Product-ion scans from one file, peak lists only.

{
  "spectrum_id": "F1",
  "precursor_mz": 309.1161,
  "mz": [53.0029, 67.5381, 84.0813, 216.4327, 259.1161],
  "rel": [100, 62, 78, 90, 76]
}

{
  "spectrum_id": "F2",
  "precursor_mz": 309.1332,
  "mz": [57.0707, 89.0603, 102.0919, 203.1062, 259.1332],
  "rel": [49, 100, 42, 51, 63]
}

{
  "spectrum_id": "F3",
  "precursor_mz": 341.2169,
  "mz": [53.0016, 53.0029, 79.0548, 93.0701, 101.0964, 151.0967, 159.1377, 291.2169],
  "rel": [26, 68, 44, 28, 78, 45, 27, 100]
}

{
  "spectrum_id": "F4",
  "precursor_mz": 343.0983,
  "mz": [60.0451, 84.0813, 102.0553, 247.0928, 293.0983],
  "rel": [33, 29, 38, 35, 100]
}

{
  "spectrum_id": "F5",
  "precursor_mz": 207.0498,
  "mz": [68.9978, 129.0184, 157.0498],
  "rel": [34, 23, 100]
}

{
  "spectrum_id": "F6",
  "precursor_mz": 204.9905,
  "mz": [56.9430, 84.0518, 90.9483, 127.0156, 154.9905],
  "rel": [69, 26, 64, 100, 81]
}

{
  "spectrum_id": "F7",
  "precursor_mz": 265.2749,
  "mz": [80.1753, 171.2584, 215.2630, 215.2749],
  "rel": [69, 69, 89, 100]
}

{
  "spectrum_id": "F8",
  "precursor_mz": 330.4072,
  "mz": [123.2712, 192.6997, 225.0735, 280.4072],
  "rel": [72, 74, 100, 71]
}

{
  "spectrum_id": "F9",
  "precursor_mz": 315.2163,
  "mz": [67.0549, 87.0445, 130.0864, 151.0969, 171.0141, 215.8038, 265.2163],
  "rel": [43, 60, 71, 59, 100, 68, 73]
}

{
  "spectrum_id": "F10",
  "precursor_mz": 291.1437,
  "mz": [79.0548, 105.0701, 117.0700, 181.1225, 227.1282, 241.1436],
  "rel": [56, 46, 42, 97, 26, 100]
}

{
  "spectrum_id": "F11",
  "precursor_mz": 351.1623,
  "mz": [70.0659, 72.0451, 135.0806, 156.1752, 301.1623],
  "rel": [73, 100, 38, 67, 41]
}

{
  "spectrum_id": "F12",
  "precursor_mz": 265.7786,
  "mz": [63.2658, 69.1881, 96.7730, 102.0918, 215.7786],
  "rel": [65, 68, 71, 100, 70]
}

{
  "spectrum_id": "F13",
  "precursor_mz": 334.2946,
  "mz": [68.0501, 95.0856, 284.2946],
  "rel": [100, 85, 93]
}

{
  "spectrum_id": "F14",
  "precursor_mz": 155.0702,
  "mz": [64.1371, 91.4635, 105.0702],
  "rel": [89, 63, 100]
}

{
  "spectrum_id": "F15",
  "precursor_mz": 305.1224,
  "mz": [55.0549, 69.0707, 118.0864, 255.1224],
  "rel": [50, 47, 100, 54]
}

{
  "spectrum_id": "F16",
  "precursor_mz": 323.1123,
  "mz": [128.0623, 143.0857, 185.1333, 227.1072, 273.1123],
  "rel": [49, 100, 46, 77, 78]
}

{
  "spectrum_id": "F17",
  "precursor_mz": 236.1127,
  "mz": [55.0550, 88.0762, 186.1127],
  "rel": [39, 34, 100]
}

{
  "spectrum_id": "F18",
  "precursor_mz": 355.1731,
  "mz": [141.0701, 156.0935, 185.1327, 199.1120, 231.1382, 305.1731],
  "rel": [23, 26, 33, 100, 54, 26]
}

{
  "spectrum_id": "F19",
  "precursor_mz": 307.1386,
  "mz": [95.0859, 119.0857, 165.0912, 257.1386],
  "rel": [37, 39, 24, 100]
}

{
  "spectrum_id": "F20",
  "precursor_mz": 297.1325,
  "mz": [97.0652, 128.0624, 129.0702, 155.0858, 168.0941, 183.1171, 201.1277, 229.1228, 247.1325],
  "rel": [25, 40, 43, 62, 45, 56, 58, 100, 46]
}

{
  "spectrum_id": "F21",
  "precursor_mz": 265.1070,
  "mz": [81.0705, 91.0547, 117.0701, 129.0701, 179.0857, 215.1070],
  "rel": [30, 54, 27, 34, 27, 100]
}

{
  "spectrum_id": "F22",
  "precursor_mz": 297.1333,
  "mz": [168.0935, 229.1227, 247.1333],
  "rel": [31, 100, 43]
}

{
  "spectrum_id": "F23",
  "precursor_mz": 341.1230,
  "mz": [105.0338, 125.0155, 141.0103, 198.0319, 291.1230],
  "rel": [25, 43, 48, 100, 23]
}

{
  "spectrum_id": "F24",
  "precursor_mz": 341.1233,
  "mz": [53.0030, 57.0342, 69.0706, 89.0603, 115.0755, 151.0966, 202.1314, 291.1233],
  "rel": [24, 100, 27, 24, 49, 37, 26, 28]
}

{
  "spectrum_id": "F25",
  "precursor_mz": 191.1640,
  "mz": [79.7666, 130.0867, 141.1640],
  "rel": [56, 100, 73]
}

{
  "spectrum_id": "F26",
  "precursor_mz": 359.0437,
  "mz": [101.0598, 170.3426, 286.0278, 309.0437],
  "rel": [63, 60, 100, 96]
}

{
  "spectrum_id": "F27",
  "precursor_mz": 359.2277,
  "mz": [57.0342, 175.1331, 309.0431, 309.2277],
  "rel": [63, 100, 30, 68]
}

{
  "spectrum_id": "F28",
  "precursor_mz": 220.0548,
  "mz": [55.0550, 67.0550, 79.0549, 93.0704, 125.0963, 170.0548],
  "rel": [82, 55, 67, 48, 100, 59]
}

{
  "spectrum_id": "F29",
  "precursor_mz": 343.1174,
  "mz": [84.3583, 119.0857, 169.6522, 239.0945, 293.1174],
  "rel": [55, 66, 58, 69, 100]
}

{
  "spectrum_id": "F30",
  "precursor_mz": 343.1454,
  "mz": [83.0297, 133.0450, 159.0810, 221.0640, 234.0718, 250.1444, 261.0951, 280.1138, 293.1454],
  "rel": [65, 28, 26, 71, 100, 31, 38, 79, 91]
}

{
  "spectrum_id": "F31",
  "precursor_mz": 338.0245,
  "mz": [116.3589, 142.9386, 239.0953, 288.0245],
  "rel": [78, 86, 79, 100]
}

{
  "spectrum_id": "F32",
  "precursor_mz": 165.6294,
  "mz": [59.5188, 80.7639, 113.0668, 115.6294],
  "rel": [98, 97, 99, 100]
}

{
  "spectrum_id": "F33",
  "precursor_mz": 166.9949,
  "mz": [52.6891, 97.0884, 116.9949],
  "rel": [65, 69, 100]
}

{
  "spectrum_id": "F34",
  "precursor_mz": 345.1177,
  "mz": [101.0601, 149.0237, 213.9705, 295.1176],
  "rel": [71, 45, 100, 70]
}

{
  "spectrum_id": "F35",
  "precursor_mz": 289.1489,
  "mz": [55.0551, 57.0706, 71.0862, 100.0760, 239.1489],
  "rel": [33, 100, 47, 41, 37]
}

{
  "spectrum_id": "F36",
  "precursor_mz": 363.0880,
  "mz": [83.0497, 99.0444, 105.0704, 130.0865, 151.0967, 195.1232, 251.1494, 313.0880],
  "rel": [39, 59, 35, 58, 100, 59, 76, 36]
}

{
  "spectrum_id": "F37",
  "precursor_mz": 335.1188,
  "mz": [62.9436, 186.3750, 285.1188],
  "rel": [89, 94, 100]
}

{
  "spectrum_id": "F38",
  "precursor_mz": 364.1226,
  "mz": [57.0343, 99.0444, 115.0393, 121.0500, 159.0654, 177.0761, 297.1184, 314.1226],
  "rel": [47, 42, 27, 30, 38, 51, 100, 25]
}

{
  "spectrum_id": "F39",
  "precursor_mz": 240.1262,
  "mz": [70.0658, 88.0762, 149.0235, 190.1262],
  "rel": [34, 32, 26, 100]
}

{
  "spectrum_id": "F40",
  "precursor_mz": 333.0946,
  "mz": [64.1342, 219.8133, 283.0946],
  "rel": [29, 30, 100]
}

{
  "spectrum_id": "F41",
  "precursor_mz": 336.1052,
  "mz": [83.4548, 134.6287, 239.6866, 286.1052],
  "rel": [94, 93, 95, 100]
}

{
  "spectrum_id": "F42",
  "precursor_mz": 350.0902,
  "mz": [91.0547, 159.7326, 300.0902],
  "rel": [100, 99, 93]
}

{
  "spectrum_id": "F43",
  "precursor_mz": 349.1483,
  "mz": [67.0550, 105.0702, 134.0477, 149.0713, 281.1027, 299.1483],
  "rel": [44, 36, 61, 100, 44, 30]
}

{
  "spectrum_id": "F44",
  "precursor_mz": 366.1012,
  "mz": [81.0705, 85.0654, 126.0549, 316.1012],
  "rel": [54, 100, 52, 62]
}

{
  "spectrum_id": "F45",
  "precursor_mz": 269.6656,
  "mz": [70.0197, 105.4495, 147.6620, 219.6656],
  "rel": [80, 86, 93, 100]
}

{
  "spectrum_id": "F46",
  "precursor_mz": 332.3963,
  "mz": [79.0548, 105.0700, 282.3963],
  "rel": [97, 100, 97]
}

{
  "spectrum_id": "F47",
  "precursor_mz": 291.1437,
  "mz": [105.0701, 135.0806, 181.1225, 227.1281, 241.1437],
  "rel": [29, 80, 56, 24, 100]
}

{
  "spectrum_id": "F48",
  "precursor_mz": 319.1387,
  "mz": [74.0608, 85.1015, 118.0865, 269.1387],
  "rel": [100, 37, 93, 80]
}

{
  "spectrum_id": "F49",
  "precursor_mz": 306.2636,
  "mz": [70.0658, 88.0762, 107.0858, 241.1439, 256.2636],
  "rel": [100, 79, 81, 85, 46]
}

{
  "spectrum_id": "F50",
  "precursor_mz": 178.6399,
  "mz": [56.9183, 77.0393, 105.0451, 128.6399],
  "rel": [51, 44, 100, 32]
}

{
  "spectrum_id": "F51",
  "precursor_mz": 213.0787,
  "mz": [59.0499, 87.0446, 149.9536, 163.0788],
  "rel": [100, 38, 29, 43]
}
